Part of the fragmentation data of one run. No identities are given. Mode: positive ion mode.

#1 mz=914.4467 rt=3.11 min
dominant [> 60 %]: [698.3430 914.4557]
major [25–60 %]: [585.2588 129.1032 670.3477 456.2142 394.1773 438.2047]
minor [5–25 %]: [420.1930 680.3322 567.2484 217.1205 355.1653 127.0875 171.0780 337.1552 226.1208 468.2510 231.0999 557.2634 155.0828 195.1142]

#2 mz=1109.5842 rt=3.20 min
dominant [> 60 %]: [585.3239]
minor [5–25 %]: [226.1189 486.2556 325.1873 339.2028 438.2715 197.1286 169.1335]
trace [≤ 5 %]: [371.1932 148.0603 198.1237 410.2777 245.1134 469.2290 389.2036 214.1552 307.1769]

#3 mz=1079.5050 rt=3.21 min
dominant [> 60 %]: [245.1135]
major [25–60 %]: [244.1294]
minor [5–25 %]: [555.2462 604.2990 605.3027 283.1443]
trace [≤ 5 %]: [136.0755 525.2682 120.0805 227.1025 127.0863 171.0761 147.0763 155.0814 226.1193 489.2352]

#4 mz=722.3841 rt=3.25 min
dominant [> 60 %]: [428.2227]
minor [5–25 %]: [331.1676 226.1229 323.1774 328.1719 392.1722 267.1211 217.0859 216.1017]
trace [≤ 5 %]: [428.1530 203.1215 295.1170 195.1163 98.0615 341.1887 234.1129 437.2235 428.1220 286.1819 410.2119 314.1407 101.0724]

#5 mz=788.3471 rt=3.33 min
dominant [> 60 %]: [188.0707 334.1396]
major [25–60 %]: [205.0972]
minor [5–25 %]: [229.1185]
trace [≤ 5 %]: [317.1136 159.0916 146.0600 225.1022 183.1129 271.1086 189.0869 127.0868 130.0501 86.0601]

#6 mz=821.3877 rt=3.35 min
dominant [> 60 %]: [527.2822]
minor [5–25 %]: [226.1192 428.2148 821.3913 430.2306 323.1719 328.1660 410.2049 392.1667 267.1167 171.0765]
trace [≤ 5 %]: [313.1509 617.2769 315.1675 127.0865 295.1119 331.1616 212.1401 509.2704 115.0865 305.1620 120.0807]

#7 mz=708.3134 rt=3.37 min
dominant [> 60 %]: [229.1593]
major [25–60 %]: [462.1635 444.1533]
minor [5–25 %]: [127.0887 376.1986 297.1145 120.0828 86.0615 279.1033 86.0978 171.0798 244.1343 186.0795 261.0920 428.2225 129.1043 155.0844 429.2263 342.1180 226.1236 364.1032 296.1543]

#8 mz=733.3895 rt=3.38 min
dominant [> 60 %]: [454.2395 167.1574]
major [25–60 %]: [280.1717 84.0821 357.1843 187.1113 195.1528 547.2994 98.0980 244.1341]
minor [5–25 %]: [139.0890 268.1349 223.1490 86.0615 490.2765 523.2622 127.0888 86.0978 171.0798 280.1345 377.2269 337.1583]

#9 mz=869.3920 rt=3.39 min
dominant [> 60 %]: [324.1562 522.2198]
major [25–60 %]: [671.3304 227.1031 296.1619 296.1247 195.1130]
minor [5–25 %]: [437.2406 635.3041 409.2462 523.2231 278.1144 325.1593 552.2737 393.1783 348.1772 570.2734 312.1929 199.1079 340.1875 217.0822 585.3259]

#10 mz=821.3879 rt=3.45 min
dominant [> 60 %]: [527.2823]
minor [5–25 %]: [226.1192 428.2153 821.3918 323.1723 430.2307 328.1665 267.1171 392.1663 410.2052]
trace [≤ 5 %]: [171.0767 313.1514 315.1679 127.0867 509.2710 295.1122 244.1297 331.1611 198.1242 155.0818 195.1132 617.2734]

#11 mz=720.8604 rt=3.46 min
dominant [> 60 %]: [183.1526 266.1082 86.0612]
major [25–60 %]: [127.0886 268.1347 553.3095 171.0797 86.0978 286.1822 428.2235 408.1961 456.2549 155.0840 238.1239 226.1235 244.1338 353.2261 210.1280 576.2896 351.1728]
minor [5–25 %]: [633.3116 211.1488]

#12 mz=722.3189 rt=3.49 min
dominant [> 60 %]: [428.2261]
minor [5–25 %]: [331.1703 226.1247 323.1804 392.1755 267.1237 328.1744 428.1542 216.1037]
trace [≤ 5 %]: [217.0877 295.1195 203.1231 428.1237 195.1176 234.1149 341.1913 98.0622 314.1438 410.2153 126.0579]

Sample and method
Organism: Escherichia coli
MS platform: Orbitrap ID-X
Method: Orbitrap ID-X LC-MS/MS
Extract: XAD resin
Medium: M20
Dataset: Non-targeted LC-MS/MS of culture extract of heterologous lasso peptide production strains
